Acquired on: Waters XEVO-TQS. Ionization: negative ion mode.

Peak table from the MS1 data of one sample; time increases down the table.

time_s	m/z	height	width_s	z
490	236.937	1.7e6	47	-
490	195.964	1.4e6	26	-
490	136.808	1.3e6	55	-
493	133.415	1.3e6	29	-
493	208.448	1.1e6	18	-
493	127.781	1.1e6	69	-
493	236.489	8.2e5	21	-
495	264.593	1.5e6	45	-
495	118.497	1.3e6	32	-
495	165.426	9.4e5	16	-
495	225.221	6.7e5	26	-
498	272.339	1.7e6	21	-
498	174.709	1.6e6	26	-
498	127.845	1.6e6	100	-
498	195.772	1.6e6	42	-
498	283.542	1.4e6	63	-
501	190.522	2.0e6	45	-
501	128.037	1.9e6	42	-
501	196.412	1.8e6	18	-
501	127.717	1.4e6	34	-
501	150.893	1.4e6	40	-
503	233.160	1.9e6	24	-
503	194.299	1.6e6	79	-
503	79.250	1.5e6	18	-
503	184.824	1.5e6	37	-
503	150.957	1.4e6	18	-
503	140.521	1.2e6	37	-
503	137.192	1.2e6	24	-
503	288.599	9.0e5	21	-
506	292.697	1.6e6	34	-
506	195.836	1.4e6	58	-
506	250.893	1.3e6	37	-
506	282.646	9.5e5	11	-
506	191.418	8.6e5	16	-
509	116.833	2.1e6	79	-
509	78.482	1.7e6	50	-
509	293.209	1.6e6	26	-
509	210.497	1.4e6	61	-
509	251.085	1.2e6	55	-
509	111.070	8.9e5	45	-
